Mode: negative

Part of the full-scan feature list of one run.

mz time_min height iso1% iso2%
264.160 13.88 7.1e0 - -
687.428 13.88 6.1e0 - -
199.800 13.89 1.6e1 - -
102.942 13.89 1.3e1 - -
265.149 13.89 1.1e1 - -
102.909 13.89 8.1e0 - -
249.152 13.89 5.1e0 - -
136.868 13.90 1.7e1 - -
155.868 13.90 6.1e0 - -
623.432 13.90 5.1e0 - -
210.818 13.91 1.1e1 - -
406.265 13.91 8.7e0 - -
110.938 13.91 5.1e0 - -
838.466 13.91 3.0e0 - -
118.896 13.92 5.9e0 - -
174.831 13.93 4.4e1 - -
176.831 13.93 1.8e1 - -
293.172 13.93 1.6e1 - -
813.409 13.93 3.0e0 - -
200.854 13.94 1.1e1 - -
485.277 13.94 4.1e1 - -
216.809 13.94 8.1e0 - -
263.159 13.97 2.7e1 - -
178.866 13.99 1.7e1 - -
136.870 13.99 1.7e1 - -
127.875 13.99 1.0e1 - -
299.254 13.99 6.8e0 - -
129.870 13.99 5.3e0 - -
758.537 13.99 4.1e0 - -
749.470 13.99 4.1e0 - -
325.182 13.99 3.0e1 - -
1001.243 13.99 5.1e0 - -
195.811 14.00 2.5e1 - -
161.869 14.00 1.9e1 - -
178.861 14.00 1.8e1 - -
125.928 14.00 1.2e1 - -
200.849 14.00 1.2e1 - -
118.905 14.00 1.1e1 - -
134.893 14.02 5.4e1 - -
117.928 14.02 3.3e1 - -
263.166 14.02 3.1e1 - -
318.729 14.04 1.6e1 - -
691.497 14.05 6.1e0 - -
405.270 14.05 4.6e1 - -
206.822 14.05 8.1e0 - -
128.930 14.05 8.1e0 - -
180.857 14.06 1.0e1 - -
467.315 14.06 9.1e0 - -
163.862 14.06 9.1e0 - -
102.946 14.07 1.8e1 - -
160.838 14.08 2.1e1 - -
137.004 14.08 1.8e1 - -
117.923 14.09 2.7e1 - -
713.175 14.09 1.2e1 - -
159.870 14.09 9.1e0 - -
101.930 14.10 1.1e1 - -
134.889 14.10 4.2e1 - -
114.935 14.10 1.6e1 - -
112.985 14.10 1.3e1 - -
113.927 14.10 1.2e1 - -
178.865 14.11 1.6e1 - -
180.863 14.11 1.6e1 - -
216.856 14.11 1.0e1 - -
485.283 14.12 3.7e1 - -
160.843 14.13 1.8e1 - -
699.501 14.13 4.1e0 - -
485.275 14.14 3.9e1 - -
164.835 14.15 1.2e1 - -
407.267 14.15 6.1e0 - -
174.829 14.16 4.4e1 - -
263.164 14.16 3.0e1 - -
293.178 14.16 1.4e1 - -
112.987 14.18 1.2e1 - -
326.181 14.18 1.0e1 - -
190.881 14.19 5.1e0 - -
173.833 14.20 7.1e0 - -
481.320 14.21 6.6e0 - -
494.101 14.21 6.1e0 - -
117.929 14.21 2.5e1 - -
406.280 14.21 1.4e1 - -
137.005 14.22 1.9e1 - -
117.925 14.23 3.6e1 - -
138.865 14.24 1.6e1 - -
102.931 14.25 1.1e1 - -
183.015 14.25 9.1e0 - -
901.384 14.25 5.1e0 - -
195.812 14.26 2.0e1 - -
197.858 14.26 9.1e0 - -
162.837 14.28 2.4e1 - -
137.009 14.28 2.2e1 - -
925.248 14.28 8.5e0 - -
234.830 14.31 8.1e0 - -
134.890 14.32 5.4e1 - -
492.106 14.32 1.0e1 - -
125.928 14.33 1.3e1 - -
182.855 14.33 8.5e0 - -
136.869 14.34 2.3e1 - -
200.853 14.34 1.5e1 - -
353.201 14.35 2.0e1 - -
174.831 14.36 3.9e1 - -
606.254 14.36 2.9e1 51 -
467.326 14.36 1.4e1 - -
118.931 14.36 9.3e0 - -
206.823 14.36 6.1e0 - -
197.809 14.37 2.0e1 - -
669.504 14.37 1.9e1 - -
325.184 14.37 3.6e1 - -
178.865 14.37 2.0e1 - -
163.865 14.37 9.1e0 - -
102.946 14.37 7.1e0 - -
128.931 14.37 5.6e0 - -
101.931 14.39 2.1e1 - -
208.826 14.39 1.9e1 - -
155.867 14.39 5.1e0 - -
406.265 14.41 1.8e1 - -
161.871 14.41 1.4e1 - -
114.933 14.41 1.3e1 - -
888.668 14.41 1.1e1 - -
153.870 14.41 9.1e0 - -
174.875 14.42 9.8e0 - -
197.809 14.43 2.4e1 - -
606.257 14.43 1.2e1 - -
263.165 14.44 4.1e1 - -
136.872 14.44 2.2e1 - -
481.321 14.45 8.8e0 - -
184.864 14.45 8.5e0 - -
137.009 14.46 2.0e1 - -
160.844 14.46 1.8e1 - -
406.274 14.46 1.6e1 - -
200.859 14.47 2.0e1 - -
118.925 14.47 1.7e1 - -
112.984 14.47 1.5e1 - -
535.445 14.48 5.4e0 - -
178.864 14.49 1.3e1 - -
492.105 14.49 1.0e1 - -
421.223 14.49 9.2e0 - -
495.327 14.50 1.4e1 - -
114.934 14.50 1.2e1 - -
159.871 14.50 1.1e1 - -
118.900 14.50 8.0e0 - -
206.820 14.50 6.1e0 - -
653.402 14.52 1.8e1 - -
312.724 14.52 7.1e0 - -
1106.796 14.52 5.1e0 - -
195.811 14.54 2.2e1 - -
208.825 14.54 1.5e1 - -
161.867 14.54 1.3e1 - -
163.869 14.54 9.1e0 - -
134.892 14.55 4.7e1 - -
102.933 14.55 1.1e1 - -
324.741 14.55 7.1e0 - -
159.868 14.56 1.0e1 - -
135.896 14.56 9.1e0 - -
479.317 14.56 5.1e0 - -
155.864 14.56 4.1e0 - -
112.988 14.57 1.4e1 - -
613.427 14.57 6.9e0 - -
325.183 14.58 3.9e1 - -
200.859 14.58 1.6e1 - -
712.494 14.58 1.1e1 - -
144.919 14.58 1.0e1 - -
174.829 14.59 4.5e1 - -
316.726 14.59 1.3e1 - -
654.400 14.59 1.3e1 - -
614.440 14.59 5.1e0 - -
593.191 14.60 4.1e0 - -
112.983 14.61 1.6e1 - -
888.704 14.62 8.1e0 - -
162.841 14.63 1.9e1 - -
481.320 14.63 1.1e1 - -
685.471 14.63 8.1e0 - -
263.164 14.64 4.6e1 - -
713.530 14.64 1.2e1 - -
925.228 14.64 1.0e1 - -
195.815 14.65 1.6e1 - -
178.862 14.65 1.4e1 - -
134.892 14.65 5.7e1 - -
199.851 14.65 3.2e1 - -
160.844 14.65 1.7e1 - -
496.094 14.65 1.2e1 - -
901.657 14.67 1.6e1 - -
719.516 14.68 6.1e0 - -
656.399 14.69 1.9e1 - -
160.840 14.69 1.9e1 - -
136.883 14.70 3.5e1 - -
681.288 14.70 2.2e1 - -
114.933 14.70 2.0e1 - -
421.220 14.70 1.0e1 - -
201.848 14.70 7.1e0 - -
136.890 14.70 2.2e1 - -
485.290 14.71 3.8e1 - -
138.872 14.71 1.7e1 - -
113.927 14.71 1.6e1 - -
199.801 14.71 1.6e1 - -
339.193 14.71 1.1e1 - -
199.853 14.72 2.7e1 - -
494.100 14.72 1.1e1 - -
1063.812 14.72 4.1e0 - -
118.926 14.73 1.6e1 - -
180.854 14.73 1.1e1 - -
692.566 14.73 6.1e0 - -
134.895 14.74 5.1e1 - -
492.100 14.74 2.1e1 - -
903.678 14.74 1.3e1 - -
308.744 14.74 1.2e1 - -
174.829 14.75 3.5e1 - -
1133.821 14.75 7.4e0 - -
117.928 14.76 3.1e1 - -
101.928 14.76 1.2e1 - -
155.871 14.76 5.1e0 - -
138.891 14.77 6.1e0 - -
306.741 14.77 5.4e0 - -
465.328 14.78 2.0e1 - -
174.833 14.79 3.3e1 - -
293.169 14.79 2.6e1 - -
163.859 14.80 1.7e1 - -
219.839 14.81 1.2e1 - -
144.915 14.81 1.0e1 - -
467.314 14.81 1.5e1 - -
695.496 14.81 8.1e0 - -
127.869 14.82 1.2e1 - -
264.167 14.82 1.1e1 - -
653.402 14.82 5.1e0 - -
485.287 14.83 3.6e1 - -
925.223 14.83 1.0e1 - -
299.259 14.83 8.1e0 - -
683.493 14.85 1.7e1 - -
253.215 14.85 7.1e0 - -
451.322 14.86 2.0e1 - -
493.363 14.86 1.1e1 - -
184.861 14.86 7.7e0 - -
234.823 14.87 1.9e1 - -
114.931 14.87 1.6e1 - -
174.827 14.87 3.7e1 - -
137.007 14.87 1.1e1 - -
700.493 14.87 8.1e0 - -
197.809 14.88 3.4e1 - -
200.857 14.89 2.7e1 - -
699.502 14.89 2.3e1 - -
888.684 14.89 1.7e1 - -
208.824 14.89 1.6e1 - -
264.163 14.89 1.0e1 - -
479.356 14.89 6.1e0 - -
903.683 14.90 1.1e1 - -
735.511 14.92 9.1e0 - -
714.502 14.92 8.1e0 - -
486.275 14.92 1.7e1 - -
162.838 14.93 1.9e1 - -
125.926 14.93 1.9e1 - -
101.928 14.93 1.6e1 - -
451.337 14.94 2.6e1 - -
160.845 14.95 2.1e1 - -
102.932 14.96 2.1e1 - -
321.213 14.97 1.6e1 - -
713.471 14.97 1.5e1 - -
118.902 14.97 1.2e1 - -
492.111 14.98 1.9e1 - -
101.927 14.98 1.7e1 - -
318.738 14.98 7.1e0 - -
599.440 14.99 9.1e0 - -
494.109 15.00 2.7e1 - -
293.184 15.00 2.0e1 - -
135.895 15.01 1.2e1 - -
306.749 15.03 1.5e1 - -
174.828 15.03 3.4e1 - -
174.831 15.04 3.7e1 - -
655.406 15.04 1.4e1 - -
639.518 15.04 1.4e1 - -
197.806 15.05 3.3e1 - -
241.793 15.06 8.4e0 - -
691.528 15.06 8.1e0 - -
481.324 15.07 2.2e1 - -
162.840 15.07 2.1e1 - -
218.824 15.07 1.4e1 - -
395.257 15.07 1.2e1 - -
699.506 15.08 2.0e1 - -
118.900 15.08 1.7e1 - -
437.338 15.08 1.4e1 - -
887.690 15.09 2.5e1 - -
160.840 15.09 2.3e1 - -
669.511 15.09 3.4e1 - -
161.866 15.09 1.3e1 - -
314.748 15.09 1.3e1 - -
1133.830 15.09 1.1e1 - -
101.930 15.10 2.3e1 - -
102.936 15.10 1.4e1 - -
299.265 15.10 9.0e0 - -
670.482 15.11 2.4e1 - -
325.185 15.12 3.3e1 - -
184.863 15.12 1.5e1 - -
114.935 15.13 2.7e1 - -
698.547 15.13 7.1e0 - -
272.788 15.14 1.3e1 - -
180.861 15.14 1.2e1 - -
902.685 15.14 2.9e1 - -
481.332 15.14 2.8e1 - -
201.852 15.14 1.8e1 - -
274.788 15.15 1.2e1 - -
485.291 15.16 4.3e1 - -
234.817 15.16 2.3e1 - -
457.313 15.16 2.0e1 - -
495.313 15.16 1.7e1 - -
265.146 15.17 7.1e0 - -
263.164 15.18 5.6e1 - -
857.374 15.18 7.1e0 - -
669.500 15.19 4.5e1 - -
210.818 15.19 1.7e1 - -
112.988 15.20 2.1e1 - -
144.923 15.20 1.8e1 - -
699.484 15.20 1.8e1 - -
200.855 15.21 4.0e1 - -
485.272 15.21 3.4e1 - -
197.807 15.21 3.2e1 - -
492.106 15.22 3.5e1 - -
101.930 15.22 2.4e1 - -
433.336 15.22 9.1e0 - -
184.860 15.23 1.1e1 - -
136.893 15.24 3.7e1 - -
925.209 15.24 1.9e1 - -
159.868 15.24 1.9e1 - -
325.187 15.25 2.3e1 - -
407.270 15.25 1.8e1 - -
160.845 15.26 1.9e1 - -
479.370 15.26 1.6e1 - -
787.543 15.26 1.1e1 - -
200.857 15.27 4.4e1 - -
114.934 15.27 2.8e1 - -
207.839 15.27 8.1e0 - -
293.177 15.28 3.5e1 - -
216.856 15.28 3.5e1 - -
208.822 15.28 2.9e1 - -
174.823 15.28 2.4e1 - -
153.867 15.28 1.3e1 - -
325.182 15.29 3.2e1 - -
697.519 15.29 2.9e1 - -
125.931 15.29 2.4e1 - -
465.338 15.31 3.7e1 - -
925.229 15.31 1.9e1 - -
480.363 15.31 1.0e1 - -
485.279 15.31 5.1e1 - -
184.863 15.31 1.4e1 - -
467.319 15.32 3.7e1 - -
903.678 15.33 3.2e1 - -
195.813 15.33 2.5e1 - -
669.487 15.35 4.1e1 - -
591.261 15.36 2.8e1 - -
367.222 15.36 2.8e1 - -
118.897 15.36 1.4e1 - -
457.313 15.36 4.1e1 - -
591.250 15.36 2.9e1 - -
308.750 15.36 2.3e1 - -
592.260 15.36 1.9e1 - -
174.828 15.37 3.0e1 - -
481.333 15.37 2.9e1 - -
1105.849 15.37 1.7e1 - -
888.699 15.38 3.1e1 - -
299.259 15.38 1.6e1 - -
199.801 15.38 1.5e1 - -
264.166 15.39 1.8e1 - -
160.842 15.40 2.4e1 - -
845.609 15.40 1.4e1 - -
132.872 15.40 9.5e0 - -
113.924 15.41 2.8e1 - -
192.830 15.41 1.1e1 - -
902.681 15.42 3.9e1 - -
697.498 15.42 3.5e1 - -
1133.809 15.42 2.4e1 - -
670.505 15.42 2.8e1 - -
915.631 15.42 2.1e1 - -
437.324 15.42 2.0e1 - -
572.408 15.42 1.8e1 - -
102.933 15.42 1.6e1 - -
135.897 15.42 9.7e0 - -
505.198 15.42 9.1e0 - -
699.499 15.43 2.7e1 - -
144.922 15.43 1.9e1 - -
272.787 15.43 1.0e1 - -
284.785 15.43 9.1e0 - -
395.251 15.44 3.9e1 - -
197.808 15.44 3.5e1 - -
114.936 15.45 2.8e1 - -
683.508 15.46 5.2e1 - -
136.891 15.46 4.3e1 - -
234.820 15.46 2.0e1 - -
135.891 15.47 1.2e1 - -
496.106 15.47 2.2e1 - -
201.855 15.47 2.0e1 - -
208.825 15.48 3.2e1 - -
467.306 15.48 2.7e1 - -
483.336 15.48 2.6e1 - -
466.342 15.48 2.0e1 - -
172.830 15.49 3.6e1 - -
495.093 15.49 1.4e1 - -
164.842 15.49 1.1e1 - -
669.511 15.50 5.2e1 - -
485.286 15.50 4.5e1 - -
495.340 15.50 2.8e1 - -
210.824 15.50 2.3e1 - -
1105.803 15.51 2.7e1 - -
486.282 15.51 1.9e1 - -
